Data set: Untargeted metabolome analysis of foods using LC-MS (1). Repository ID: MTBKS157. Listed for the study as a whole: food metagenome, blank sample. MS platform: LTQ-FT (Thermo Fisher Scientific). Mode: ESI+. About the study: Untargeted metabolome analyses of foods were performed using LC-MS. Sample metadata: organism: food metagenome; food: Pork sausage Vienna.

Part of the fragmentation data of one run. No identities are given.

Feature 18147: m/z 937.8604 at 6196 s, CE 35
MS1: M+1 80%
pic 417.2725 / 100
pic 432.1795 / 77
pic 418.2918 / 76
pic 921.5723 / 74
pic 431.2358 / 70
pic 686.5928 / 61
pic 627.7067 / 37
pic 671.0746 / 31
pic 770.7728 / 26
pic 922.8983 / 25
pic 720.3058 / 23
pic 433.2107 / 22
pic 627.0369 / 22
pic 890.9473 / 20
pic 904.4756 / 19
pic 883.2726 / 19
pic 854.5058 / 18
pic 625.1252 / 18
pic 446.2719 / 18
pic 657.7921 / 18
pic 715.9391 / 18
pic 840.4704 / 17

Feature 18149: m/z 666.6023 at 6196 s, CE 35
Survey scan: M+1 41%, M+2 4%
pic 327.3919 / 100
pic 617.2893 / 71
pic 648.4875 / 71
pic 328.3303 / 47
pic 596.2178 / 33
pic 530.2371 / 29
pic 469.3860 / 25
pic 599.6189 / 25
pic 403.2889 / 24
pic 312.2629 / 24
pic 623.6243 / 24
pic 647.8489 / 21
pic 635.1341 / 21
pic 630.6766 / 20
pic 582.5178 / 17
pic 543.5784 / 17
pic 554.4774 / 16
pic 517.3033 / 16
pic 585.2633 / 15
pic 307.3667 / 14
pic 638.6495 / 14
pic 508.2423 / 13

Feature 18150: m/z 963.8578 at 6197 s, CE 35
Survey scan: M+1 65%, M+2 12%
pic 625.4608 / 100
pic 643.1230 / 25
pic 429.2952 / 10
pic 889.9738 / 9
pic 642.4922 / 6
pic 373.3389 / 6
pic 665.9833 / 4

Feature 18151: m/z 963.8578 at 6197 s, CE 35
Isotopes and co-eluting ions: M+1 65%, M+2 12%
pic 625.4951 / 100
pic 626.5264 / 54
pic 642.9977 / 24
pic 889.9124 / 12
pic 644.1629 / 10
pic 429.2609 / 10
pic 373.2106 / 9
pic 891.0289 / 8
pic 665.9598 / 5
pic 666.9213 / 4
pic 430.3453 / 3
pic 374.2588 / 3

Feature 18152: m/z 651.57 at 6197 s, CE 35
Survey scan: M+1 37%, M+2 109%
pic 577.5867 / 100
pic 369.2286 / 33
pic 595.2978 / 25
pic 351.2292 / 16
pic 633.9222 / 7
pic 311.0971 / 7
pic 633.2213 / 6
pic 325.2432 / 4
pic 593.6037 / 3

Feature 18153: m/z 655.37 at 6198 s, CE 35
pic 542.4111 / 100
pic 570.4215 / 33
pic 394.3240 / 21
pic 636.5527 / 5
pic 384.4017 / 4
pic 637.4813 / 4
pic 448.4830 / 3
pic 543.6954 / 3

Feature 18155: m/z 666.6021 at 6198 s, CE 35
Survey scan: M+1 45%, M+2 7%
pic 648.5838 / 100
pic 617.4619 / 68
pic 635.4999 / 50
pic 582.6064 / 40
pic 312.2380 / 32
pic 286.1581 / 26
pic 530.3879 / 24
pic 512.2402 / 21
pic 599.6107 / 20
pic 649.4224 / 18
pic 338.3651 / 16
pic 647.6794 / 16
pic 384.8994 / 14
pic 589.6235 / 14
pic 598.9311 / 13
pic 585.3024 / 12
pic 608.3912 / 12
pic 323.2715 / 11
pic 522.3900 / 11
pic 578.3267 / 11
pic 321.2869 / 9
pic 467.1873 / 9

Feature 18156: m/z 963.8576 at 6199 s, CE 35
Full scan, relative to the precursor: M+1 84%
pic 626.5276 / 100
pic 625.5294 / 88
pic 643.0639 / 20
pic 890.8627 / 19
pic 643.9835 / 16
pic 642.2885 / 10
pic 889.8659 / 8
pic 429.4356 / 7
pic 373.3912 / 6
pic 666.3483 / 5
pic 430.3404 / 3
pic 414.0563 / 3

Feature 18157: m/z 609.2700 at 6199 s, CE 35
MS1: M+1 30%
pic 591.3546 / 100
pic 531.3391 / 21
pic 563.3477 / 5
pic 549.6291 / 4

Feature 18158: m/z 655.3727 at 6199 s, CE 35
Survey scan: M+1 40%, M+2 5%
pic 542.3533 / 100
pic 570.3427 / 24
pic 394.3016 / 17
pic 457.3162 / 4
pic 636.5829 / 4
pic 637.5095 / 3

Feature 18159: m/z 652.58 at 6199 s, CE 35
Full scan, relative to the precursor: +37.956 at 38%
pic 578.5938 / 100
pic 577.7016 / 33
pic 596.3104 / 29
pic 369.2683 / 23
pic 634.5701 / 17
pic 633.6202 / 17
pic 595.4165 / 15
pic 616.4501 / 14
pic 351.7537 / 13
pic 383.4095 / 13
pic 585.4857 / 12
pic 370.4186 / 11
pic 621.5842 / 7
pic 425.3846 / 7
pic 361.1719 / 7
pic 589.3788 / 7
pic 345.6644 / 6
pic 611.3962 / 6
pic 620.9254 / 6
pic 620.1377 / 6
pic 516.2253 / 6
pic 223.2735 / 5

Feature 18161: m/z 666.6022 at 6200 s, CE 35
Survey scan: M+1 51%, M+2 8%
pic 529.5059 / 100
pic 594.7646 / 92
pic 635.9570 / 50
pic 328.1368 / 35
pic 376.2072 / 31
pic 360.3051 / 31
pic 592.3928 / 30
pic 311.8542 / 30
pic 648.4349 / 25
pic 647.8245 / 25
pic 498.6874 / 18
pic 599.3290 / 18
pic 257.7340 / 17
pic 480.1081 / 12
pic 421.5069 / 9

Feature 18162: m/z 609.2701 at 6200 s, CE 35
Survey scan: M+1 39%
pic 591.3342 / 100
pic 531.3311 / 25
pic 559.3349 / 10
pic 592.3950 / 7
pic 577.3540 / 7
pic 515.3173 / 5
pic 548.3588 / 3
pic 549.3006 / 3

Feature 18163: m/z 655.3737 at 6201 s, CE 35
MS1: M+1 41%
pic 542.3395 / 100
pic 394.3467 / 25
pic 570.4027 / 22
pic 637.5528 / 5
pic 457.2017 / 4
pic 384.4598 / 4
pic 485.2388 / 3
pic 636.3113 / 3

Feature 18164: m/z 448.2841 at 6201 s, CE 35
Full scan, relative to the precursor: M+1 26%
pic 274.2496 / 100
pic 363.1932 / 49
pic 392.2648 / 44
pic 326.2668 / 40
pic 335.2764 / 34
pic 312.2328 / 29
pic 288.2676 / 26
pic 276.1968 / 16
pic 378.4438 / 16
pic 300.3240 / 13
pic 345.1065 / 13
pic 161.0363 / 12
pic 324.3751 / 11
pic 366.2973 / 11
pic 328.3318 / 9
pic 364.2782 / 8
pic 175.1467 / 7
pic 380.3887 / 7
pic 227.0993 / 6
pic 430.2684 / 6
pic 217.9616 / 6
pic 135.1210 / 6

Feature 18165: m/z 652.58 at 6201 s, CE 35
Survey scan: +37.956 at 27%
pic 578.6701 / 100
pic 577.6204 / 54
pic 634.2783 / 28
pic 596.4075 / 28
pic 383.3255 / 27
pic 603.4777 / 17
pic 351.3592 / 14
pic 336.1003 / 13
pic 635.5936 / 12
pic 595.1773 / 12
pic 567.4697 / 11
pic 247.3015 / 11
pic 370.4377 / 10
pic 582.6941 / 10
pic 253.1454 / 8
pic 461.3226 / 8
pic 310.9567 / 8
pic 272.1938 / 7
pic 621.4819 / 7
pic 369.4313 / 7
pic 566.7115 / 6
pic 218.8547 / 6

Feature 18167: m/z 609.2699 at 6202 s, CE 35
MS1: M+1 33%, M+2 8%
pic 591.3418 / 100
pic 531.3672 / 28
pic 559.3234 / 11
pic 577.3452 / 6
pic 592.4814 / 6
pic 563.4372 / 5
pic 549.4196 / 4
pic 515.4179 / 4
pic 548.3907 / 4
pic 532.4160 / 3

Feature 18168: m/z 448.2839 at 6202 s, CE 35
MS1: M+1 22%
pic 274.2769 / 100
pic 363.2428 / 47
pic 335.3450 / 45
pic 326.3348 / 31
pic 392.3229 / 25
pic 312.2838 / 19
pic 380.2687 / 18
pic 251.2602 / 14
pic 160.9839 / 13
pic 345.2272 / 13
pic 227.1296 / 13
pic 328.3297 / 11
pic 288.2654 / 10
pic 276.2242 / 10
pic 378.3946 / 10
pic 175.0573 / 9
pic 134.9664 / 8
pic 324.2540 / 8
pic 418.0863 / 8
pic 338.2347 / 8
pic 429.4156 / 8
pic 260.2769 / 6

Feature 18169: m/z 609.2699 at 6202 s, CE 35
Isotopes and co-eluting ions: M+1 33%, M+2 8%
pic 591.3602 / 100
pic 592.3660 / 40
pic 531.3801 / 24
pic 355.1347 / 12
pic 559.3856 / 12
pic 532.3640 / 9
pic 577.3735 / 8
pic 560.4537 / 4
pic 563.4011 / 3
pic 549.3895 / 3
pic 515.3707 / 3

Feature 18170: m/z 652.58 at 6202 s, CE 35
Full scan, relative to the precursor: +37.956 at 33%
pic 578.5901 / 100
pic 634.5743 / 88
pic 577.5256 / 73
pic 596.6495 / 65
pic 369.2296 / 62
pic 621.5042 / 39
pic 585.6585 / 37
pic 383.4565 / 36
pic 370.2410 / 31
pic 595.7693 / 24
pic 312.8322 / 19
pic 582.5317 / 19
pic 351.4343 / 18
pic 637.6049 / 16
pic 263.1541 / 14
pic 593.4305 / 13
pic 603.1281 / 13
pic 241.0611 / 12
pic 397.4540 / 12
pic 567.4785 / 11
pic 399.2386 / 11
pic 291.1544 / 10

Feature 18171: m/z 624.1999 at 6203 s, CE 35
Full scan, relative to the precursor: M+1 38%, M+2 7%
pic 605.4277 / 100
pic 538.2578 / 90
pic 539.3537 / 76
pic 606.4454 / 59
pic 565.3809 / 52
pic 355.0424 / 37
pic 595.7307 / 27
pic 574.8786 / 25
pic 510.4592 / 24
pic 550.2682 / 22
pic 549.4532 / 21
pic 566.3306 / 20
pic 523.2675 / 20
pic 312.2280 / 19
pic 453.1418 / 19
pic 337.3732 / 18
pic 593.2780 / 17
pic 551.6495 / 17
pic 536.3279 / 16
pic 367.4031 / 16
pic 592.3321 / 16
pic 607.2405 / 16

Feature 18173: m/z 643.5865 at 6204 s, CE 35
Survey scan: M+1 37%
pic 625.3810 / 100
pic 626.1507 / 70
pic 576.4287 / 49
pic 533.3223 / 44
pic 375.8121 / 42
pic 394.1504 / 40
pic 573.1301 / 34
pic 600.5274 / 30
pic 462.2377 / 29
pic 585.5040 / 28
pic 364.2401 / 27
pic 355.0621 / 25
pic 463.1518 / 25
pic 288.2992 / 22
pic 570.6719 / 21
pic 381.1882 / 21
pic 500.5693 / 20
pic 453.3925 / 19
pic 627.3990 / 19
pic 475.3168 / 19
pic 281.1785 / 17
pic 594.6962 / 17

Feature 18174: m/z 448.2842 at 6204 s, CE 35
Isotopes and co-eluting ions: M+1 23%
pic 274.2510 / 100
pic 363.2042 / 88
pic 392.3461 / 63
pic 335.2791 / 60
pic 288.2705 / 31
pic 312.2975 / 29
pic 366.1928 / 28
pic 161.0121 / 23
pic 326.3336 / 19
pic 300.1735 / 18
pic 380.1203 / 18
pic 338.3525 / 17
pic 324.3021 / 11
pic 410.3146 / 10
pic 175.1233 / 10
pic 286.2720 / 9
pic 345.3712 / 9
pic 307.2276 / 8
pic 321.3272 / 8
pic 276.1957 / 8
pic 365.4395 / 7
pic 180.9683 / 7

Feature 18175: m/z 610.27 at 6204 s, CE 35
pic 591.3315 / 100
pic 592.3555 / 44
pic 531.3478 / 22
pic 355.1629 / 12
pic 532.3303 / 11
pic 559.2946 / 9
pic 577.3655 / 7
pic 515.4271 / 4
pic 560.3681 / 4
pic 549.3480 / 4
pic 578.3423 / 3

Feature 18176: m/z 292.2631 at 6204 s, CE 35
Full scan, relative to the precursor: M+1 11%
pic 112.0429 / 100
pic 85.9643 / 25
pic 193.9971 / 10
pic 222.2082 / 10
pic 274.1613 / 8
pic 264.2884 / 7
pic 128.0278 / 7
pic 94.9377 / 7
pic 166.1110 / 6
pic 206.0814 / 5
pic 106.8985 / 5
pic 123.1353 / 5
pic 133.0619 / 4
pic 215.2342 / 4
pic 83.9957 / 3

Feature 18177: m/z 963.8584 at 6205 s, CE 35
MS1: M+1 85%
pic 627.6716 / 100
pic 626.6139 / 65
pic 891.8010 / 33
pic 625.7474 / 22
pic 375.3193 / 13
pic 581.3589 / 10
pic 644.4824 / 9
pic 633.7115 / 8
pic 646.6909 / 8
pic 673.4066 / 7
pic 739.1793 / 7
pic 821.5366 / 7
pic 668.2400 / 7
pic 604.1336 / 7
pic 643.7567 / 6
pic 430.3672 / 6
pic 414.8575 / 5
pic 701.6216 / 5
pic 792.4175 / 4
pic 433.4462 / 4
pic 947.9681 / 4
pic 711.4396 / 4

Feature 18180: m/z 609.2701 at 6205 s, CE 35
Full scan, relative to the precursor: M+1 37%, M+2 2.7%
pic 591.2889 / 100
pic 592.3273 / 42
pic 531.3716 / 24
pic 355.0927 / 13
pic 559.3460 / 9
pic 532.3782 / 8
pic 577.2829 / 8
pic 563.3825 / 5
pic 549.4036 / 4
pic 515.4443 / 4
pic 560.3312 / 4

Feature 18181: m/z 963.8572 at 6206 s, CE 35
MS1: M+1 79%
pic 914.8383 / 100
pic 626.7781 / 72
pic 890.9464 / 30
pic 427.7212 / 17
pic 658.8717 / 6

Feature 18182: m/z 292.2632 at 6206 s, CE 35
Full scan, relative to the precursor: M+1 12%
pic 112.0139 / 100
pic 86.0228 / 20
pic 207.2650 / 11
pic 165.2097 / 10
pic 128.1632 / 9
pic 263.9232 / 7
pic 222.2537 / 6
pic 83.9064 / 6
pic 194.0727 / 5
pic 118.9935 / 5
pic 208.0139 / 5
pic 189.1665 / 5
pic 250.2513 / 5
pic 137.9233 / 5
pic 95.0244 / 4
pic 123.0333 / 4
pic 179.1334 / 3

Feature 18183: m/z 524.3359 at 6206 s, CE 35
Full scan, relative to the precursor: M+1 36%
pic 299.2441 / 100
pic 493.4636 / 20
pic 475.3569 / 7
pic 492.8515 / 7
pic 201.0662 / 7
pic 243.1905 / 5
pic 177.1011 / 4
pic 506.5017 / 4

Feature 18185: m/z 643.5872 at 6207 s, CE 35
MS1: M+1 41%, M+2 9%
pic 625.4746 / 100
pic 530.3669 / 56
pic 504.2607 / 41
pic 626.7152 / 35
pic 594.6417 / 34
pic 532.4217 / 27
pic 496.0339 / 15
pic 598.1758 / 15
pic 355.1752 / 14
pic 604.4357 / 13
pic 435.3162 / 11
pic 396.1818 / 11
pic 576.5414 / 11
pic 404.7582 / 11
pic 451.4572 / 11
pic 383.4692 / 10
pic 612.2781 / 10
pic 237.1693 / 10
pic 583.9776 / 10
pic 391.3062 / 10
pic 542.4301 / 9
pic 522.4259 / 9

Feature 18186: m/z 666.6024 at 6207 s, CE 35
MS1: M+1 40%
pic 422.3910 / 100
pic 451.4918 / 76
pic 534.9848 / 66
pic 328.2952 / 53
pic 495.5267 / 53
pic 498.7296 / 44
pic 509.7585 / 43
pic 625.5807 / 37
pic 313.2083 / 35
pic 235.2505 / 30
pic 289.9116 / 30
pic 374.4367 / 29
pic 489.4267 / 26
pic 607.5871 / 25
pic 558.1066 / 24
pic 474.0777 / 24
pic 373.3658 / 23
pic 649.1641 / 22
pic 219.1609 / 20
pic 624.5087 / 15
pic 604.3857 / 14
pic 415.2912 / 14

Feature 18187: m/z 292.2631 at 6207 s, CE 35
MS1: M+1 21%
pic 111.9994 / 100
pic 128.0285 / 27
pic 86.1140 / 25
pic 165.0491 / 19
pic 236.1668 / 14
pic 154.0547 / 12
pic 274.2986 / 11
pic 193.9527 / 9
pic 189.1688 / 6
pic 84.0319 / 5
pic 248.2571 / 5
pic 210.1834 / 5
pic 156.0161 / 4
pic 206.9380 / 4
pic 137.0550 / 3
pic 174.9113 / 3
pic 174.0501 / 3

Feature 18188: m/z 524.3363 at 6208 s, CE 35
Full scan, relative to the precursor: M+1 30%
pic 299.2591 / 100
pic 493.2532 / 30
pic 506.2941 / 7
pic 475.4521 / 7
pic 201.1892 / 5
pic 437.0082 / 4
pic 397.8485 / 4
pic 357.3312 / 3

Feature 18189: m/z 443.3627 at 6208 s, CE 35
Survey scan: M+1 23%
pic 358.2760 / 100
pic 330.3225 / 9
pic 425.3553 / 8
pic 340.3606 / 4

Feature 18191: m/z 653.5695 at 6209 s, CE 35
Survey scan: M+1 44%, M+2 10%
pic 383.4161 / 100
pic 635.4668 / 72
pic 389.2723 / 46
pic 401.1610 / 33
pic 369.2547 / 29
pic 582.5170 / 29
pic 355.3589 / 23
pic 579.4256 / 21
pic 407.0864 / 20
pic 245.3008 / 18
pic 200.9900 / 17
pic 351.2396 / 16
pic 540.4048 / 15
pic 316.0533 / 15
pic 373.3298 / 14
pic 605.8195 / 14
pic 211.0661 / 14
pic 371.3931 / 13
pic 341.3050 / 12
pic 215.0771 / 12
pic 491.3523 / 12
pic 508.7717 / 11

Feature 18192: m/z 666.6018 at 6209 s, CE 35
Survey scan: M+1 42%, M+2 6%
pic 649.3903 / 100
pic 596.2720 / 94
pic 635.4112 / 65
pic 582.3288 / 62
pic 600.5864 / 45
pic 530.4280 / 43
pic 554.6108 / 40
pic 626.2440 / 39
pic 636.5615 / 39
pic 406.2469 / 35
pic 399.0472 / 34
pic 531.2162 / 32
pic 646.1933 / 30
pic 422.3271 / 29
pic 375.2668 / 27
pic 406.9319 / 27
pic 473.6714 / 27
pic 555.2915 / 26
pic 435.2601 / 24
pic 597.5483 / 22
pic 544.6730 / 22
pic 389.3184 / 22

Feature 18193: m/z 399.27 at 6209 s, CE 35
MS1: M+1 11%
pic 314.1799 / 100
pic 316.2613 / 39
pic 381.3321 / 33
pic 313.2471 / 30
pic 135.9619 / 16
pic 286.1357 / 12
pic 173.0866 / 11
pic 212.0539 / 10
pic 161.1831 / 9
pic 199.0713 / 8
pic 367.9201 / 8
pic 355.3495 / 8
pic 185.9059 / 7
pic 296.1891 / 6
pic 213.1798 / 6
pic 226.1679 / 6
pic 162.9550 / 5
pic 315.1308 / 5
pic 285.2828 / 5
pic 177.1212 / 5
pic 353.3185 / 5
pic 334.2096 / 4

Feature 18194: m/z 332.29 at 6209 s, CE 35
pic 233.2258 / 100
pic 231.2240 / 60
pic 121.0457 / 46
pic 135.1668 / 28
pic 175.0655 / 18
pic 149.0290 / 15
pic 259.2496 / 11
pic 220.0731 / 10
pic 147.0428 / 10
pic 118.9713 / 10
pic 151.1548 / 9
pic 109.0300 / 9
pic 304.3181 / 8
pic 161.1533 / 7
pic 241.1372 / 7
pic 122.9837 / 6
pic 301.2349 / 6
pic 314.2887 / 5
pic 127.9485 / 5
pic 191.0998 / 5
pic 132.9896 / 5
pic 234.2337 / 4

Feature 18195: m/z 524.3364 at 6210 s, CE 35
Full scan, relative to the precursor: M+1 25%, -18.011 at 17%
pic 299.2377 / 100
pic 493.4362 / 19
pic 506.3809 / 5
pic 215.2115 / 5
pic 457.5220 / 4
pic 297.1736 / 4
pic 203.2148 / 3

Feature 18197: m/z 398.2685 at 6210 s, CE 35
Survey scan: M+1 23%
pic 313.2196 / 100
pic 315.1992 / 36
pic 276.3268 / 29
pic 135.0215 / 11
pic 285.2364 / 8
pic 175.1915 / 6
pic 161.0206 / 5
pic 297.3554 / 5
pic 173.1078 / 4
pic 368.2594 / 4
pic 380.2959 / 4
pic 185.0117 / 3

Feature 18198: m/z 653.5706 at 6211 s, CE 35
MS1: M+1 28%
pic 635.5415 / 100
pic 383.4326 / 69
pic 590.3631 / 53
pic 369.1372 / 49
pic 582.1601 / 49
pic 293.3625 / 38
pic 540.3777 / 37
pic 506.6031 / 35
pic 583.6611 / 32
pic 405.3928 / 30
pic 378.1729 / 24
pic 285.1620 / 24
pic 517.2976 / 23
pic 407.2677 / 21
pic 523.5714 / 19
pic 249.1386 / 19
pic 439.3319 / 17
pic 385.3489 / 17
pic 525.4685 / 17
pic 578.4946 / 15
pic 219.0793 / 14
pic 603.7217 / 14

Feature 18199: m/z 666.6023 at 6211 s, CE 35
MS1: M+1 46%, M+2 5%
pic 596.4727 / 100
pic 554.4244 / 92
pic 649.4045 / 91
pic 423.1555 / 52
pic 582.3469 / 52
pic 626.3367 / 44
pic 623.4885 / 40
pic 549.4349 / 32
pic 604.7813 / 26
pic 495.7346 / 26
pic 597.4821 / 26
pic 631.0328 / 25
pic 361.3947 / 24
pic 389.4446 / 22
pic 513.4018 / 21
pic 650.1754 / 20
pic 525.9573 / 19
pic 598.1071 / 18
pic 237.7791 / 18
pic 579.8735 / 18
pic 463.4127 / 15
pic 443.2167 / 15

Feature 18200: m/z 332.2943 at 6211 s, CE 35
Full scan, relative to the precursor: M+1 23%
pic 233.1737 / 100
pic 231.2137 / 77
pic 120.9725 / 40
pic 134.9670 / 27
pic 259.1434 / 25
pic 149.1075 / 19
pic 220.2445 / 16
pic 241.2522 / 15
pic 161.0292 / 10
pic 175.1399 / 10
pic 304.3260 / 9
pic 163.0948 / 9
pic 217.1835 / 7
pic 137.0371 / 7
pic 234.1646 / 6
pic 222.1648 / 6
pic 151.0647 / 5
pic 133.0664 / 5
pic 119.0586 / 5
pic 191.0872 / 5
pic 177.1895 / 5
pic 107.0529 / 4

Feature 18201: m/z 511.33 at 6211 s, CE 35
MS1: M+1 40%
pic 398.3431 / 100
pic 493.4953 / 3

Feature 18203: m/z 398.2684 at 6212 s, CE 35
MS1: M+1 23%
pic 313.1636 / 100
pic 315.2456 / 20
pic 134.9445 / 13
pic 285.2367 / 9
pic 173.1241 / 7
pic 368.2524 / 5
pic 283.3024 / 4
pic 295.3217 / 4
pic 174.9432 / 4
pic 265.0256 / 4
pic 185.1375 / 4
pic 198.9818 / 3
pic 145.1242 / 3
pic 211.2550 / 3

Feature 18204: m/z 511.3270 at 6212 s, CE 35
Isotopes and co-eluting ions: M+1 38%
pic 398.4133 / 100
pic 493.4675 / 3

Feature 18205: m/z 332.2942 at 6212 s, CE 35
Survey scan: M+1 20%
pic 233.2177 / 100
pic 231.2591 / 74
pic 259.1981 / 29
pic 121.0341 / 28
pic 135.0736 / 26
pic 149.0431 / 15
pic 220.1681 / 14
pic 241.2953 / 12
pic 175.1094 / 9
pic 161.0729 / 8
pic 151.1602 / 7
pic 133.0332 / 7
pic 217.1682 / 7
pic 203.1375 / 7
pic 137.0206 / 7
pic 189.2272 / 6
pic 147.0918 / 5
pic 118.9372 / 5
pic 128.1074 / 5
pic 222.2152 / 5
pic 109.0633 / 4
pic 304.2896 / 4

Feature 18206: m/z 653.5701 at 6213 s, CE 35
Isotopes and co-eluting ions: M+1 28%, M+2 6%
pic 383.3943 / 100
pic 635.5198 / 68
pic 389.3096 / 28
pic 401.2980 / 22
pic 636.7014 / 21
pic 603.5592 / 16
pic 201.2193 / 16
pic 373.3269 / 15
pic 284.9130 / 14
pic 599.5734 / 13
pic 219.0334 / 12
pic 583.4103 / 11
pic 333.1538 / 10
pic 341.3264 / 10
pic 604.3736 / 10
pic 516.4409 / 10
pic 215.1149 / 10
pic 279.0801 / 10
pic 622.2787 / 9
pic 463.4962 / 9
pic 272.7820 / 9
pic 355.1567 / 9

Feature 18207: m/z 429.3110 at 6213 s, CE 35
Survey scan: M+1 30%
pic 411.2945 / 100
pic 317.1671 / 22
pic 341.0169 / 19
pic 177.0684 / 18
pic 315.2885 / 15
pic 360.2155 / 15
pic 368.2478 / 14
pic 401.0412 / 10
pic 369.3271 / 10
pic 397.1250 / 9
pic 237.0951 / 8
pic 385.4029 / 8
pic 383.2962 / 8
pic 240.9208 / 7
pic 187.9766 / 7
pic 395.3494 / 7
pic 281.2662 / 7
pic 130.9429 / 7
pic 165.0594 / 6
pic 342.9723 / 6
pic 287.1016 / 6
pic 137.9025 / 6

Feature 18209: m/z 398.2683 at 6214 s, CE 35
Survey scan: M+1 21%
pic 313.3236 / 100
pic 315.3071 / 39
pic 276.3226 / 28
pic 134.9952 / 13
pic 368.3929 / 8
pic 295.2613 / 7
pic 285.2781 / 7
pic 175.1014 / 7
pic 312.6773 / 6
pic 161.1861 / 5
pic 185.0251 / 5
pic 225.1361 / 4
pic 187.1483 / 4
pic 211.0955 / 3

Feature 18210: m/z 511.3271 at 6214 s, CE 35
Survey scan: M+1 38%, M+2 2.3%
pic 398.3685 / 100

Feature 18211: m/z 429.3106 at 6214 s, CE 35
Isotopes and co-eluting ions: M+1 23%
pic 411.2118 / 100
pic 397.3358 / 50
pic 317.3555 / 39
pic 341.0759 / 24
pic 383.2934 / 21
pic 325.3907 / 20
pic 299.1475 / 16
pic 340.3325 / 15
pic 355.1655 / 11
pic 398.2344 / 11
pic 343.0960 / 11
pic 385.3383 / 11
pic 311.1251 / 9
pic 308.9068 / 9
pic 338.0011 / 9
pic 425.4002 / 8
pic 296.2137 / 8
pic 247.2047 / 8
pic 363.2259 / 8
pic 351.2119 / 8
pic 307.2792 / 7
pic 358.1178 / 7

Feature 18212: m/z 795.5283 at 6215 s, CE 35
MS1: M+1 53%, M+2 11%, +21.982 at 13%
pic 777.0500 / 100
pic 577.3569 / 85
pic 736.4660 / 59
pic 621.4847 / 48
pic 398.2947 / 47
pic 735.6358 / 43
pic 749.5803 / 41
pic 709.9404 / 40
pic 778.0046 / 37
pic 459.5136 / 36
pic 751.5856 / 35
pic 361.3591 / 34
pic 333.1390 / 31
pic 436.7945 / 31
pic 395.2375 / 31
pic 524.4733 / 30
pic 727.6341 / 29
pic 732.3015 / 27
pic 610.5660 / 27
pic 641.2632 / 27
pic 523.4081 / 23
pic 412.9977 / 22

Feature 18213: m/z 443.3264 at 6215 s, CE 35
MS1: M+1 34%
pic 358.3904 / 100
pic 398.3064 / 8
pic 330.3785 / 7
pic 425.3462 / 6
pic 428.4705 / 5
pic 245.2476 / 4

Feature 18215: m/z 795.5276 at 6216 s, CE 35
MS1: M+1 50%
pic 398.4753 / 100
pic 745.8653 / 97
pic 749.7355 / 74
pic 545.7092 / 41
pic 736.5362 / 35
pic 302.1632 / 29
pic 764.5207 / 28
pic 727.5403 / 28
pic 540.3582 / 27
pic 373.4037 / 26
pic 777.6940 / 24
pic 711.4367 / 21
pic 706.6729 / 21
pic 619.2314 / 20
pic 431.4259 / 20
pic 523.8406 / 20
pic 735.7094 / 20
pic 664.3276 / 15
pic 666.7915 / 13
pic 351.7206 / 13
pic 647.7844 / 13
pic 511.4714 / 12

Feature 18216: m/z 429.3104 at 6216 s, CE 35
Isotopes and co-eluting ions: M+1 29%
pic 411.3189 / 100
pic 369.1326 / 27
pic 300.9934 / 20
pic 213.1133 / 20
pic 259.8498 / 18
pic 355.2385 / 18
pic 229.1872 / 16
pic 410.2920 / 15
pic 356.3975 / 14
pic 380.7619 / 13
pic 228.2173 / 13
pic 314.8284 / 13
pic 337.3498 / 12
pic 398.2873 / 12
pic 385.7357 / 11
pic 286.9539 / 10
pic 268.0630 / 10
pic 316.1219 / 9
pic 412.4229 / 8
pic 258.8311 / 8
pic 271.1486 / 8
pic 246.2214 / 7

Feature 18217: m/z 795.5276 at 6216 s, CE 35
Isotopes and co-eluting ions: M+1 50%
pic 737.4862 / 100
pic 622.9401 / 93
pic 333.9229 / 74
pic 778.6088 / 73
pic 470.3383 / 60
pic 694.0147 / 57
pic 528.6667 / 55
pic 496.4760 / 54
pic 760.4781 / 53
pic 750.3140 / 50
pic 696.5169 / 50
pic 559.6865 / 49
pic 514.4283 / 48
pic 747.6638 / 47
pic 438.3716 / 46
pic 385.1826 / 43
pic 793.2195 / 43
pic 751.9449 / 42
pic 498.7493 / 40
pic 736.3258 / 37
pic 624.5366 / 36
pic 683.6051 / 30

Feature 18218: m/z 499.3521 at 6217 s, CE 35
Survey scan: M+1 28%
pic 398.4413 / 100
pic 399.4595 / 70
pic 450.0133 / 11
pic 481.2922 / 7
pic 414.1685 / 6
pic 249.1567 / 6
pic 457.2314 / 4
pic 413.4715 / 4

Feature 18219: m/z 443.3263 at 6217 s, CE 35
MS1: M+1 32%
pic 358.3609 / 100
pic 398.3421 / 21
pic 428.4565 / 10
pic 330.3922 / 6
pic 425.3355 / 5
pic 413.3887 / 4
pic 340.4164 / 4

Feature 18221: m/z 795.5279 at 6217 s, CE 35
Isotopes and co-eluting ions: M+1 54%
pic 398.4338 / 100
pic 777.4792 / 75
pic 727.4568 / 63
pic 735.3332 / 59
pic 694.4514 / 43
pic 658.9302 / 39
pic 737.3682 / 37
pic 682.6943 / 31
pic 685.9385 / 31
pic 723.5797 / 29
pic 305.2539 / 29
pic 757.8812 / 26
pic 590.6058 / 26
pic 405.2910 / 24
pic 578.5528 / 23
pic 666.6097 / 23
pic 759.3798 / 23
pic 746.9616 / 22
pic 518.4827 / 22
pic 427.1793 / 21
pic 451.4699 / 20
pic 687.8360 / 20

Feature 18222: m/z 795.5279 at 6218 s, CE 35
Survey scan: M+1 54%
pic 778.4521 / 100
pic 711.3795 / 77
pic 689.5153 / 61
pic 686.9679 / 60
pic 285.1608 / 55
pic 765.2675 / 51
pic 587.4477 / 50
pic 738.7891 / 42
pic 264.9787 / 42
pic 505.7000 / 39
pic 628.4957 / 35
pic 669.5541 / 32
pic 268.7491 / 32
pic 737.1772 / 30
pic 743.7987 / 30
pic 742.3454 / 29
pic 728.5338 / 29
pic 551.0700 / 25
pic 433.0320 / 25
pic 509.6720 / 23
pic 579.3976 / 21
pic 639.5635 / 20

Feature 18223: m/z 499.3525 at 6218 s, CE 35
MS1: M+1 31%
pic 398.3993 / 100
pic 399.4024 / 41
pic 481.4938 / 9
pic 449.4896 / 5
pic 458.2391 / 4
pic 471.3681 / 3
pic 454.3909 / 3
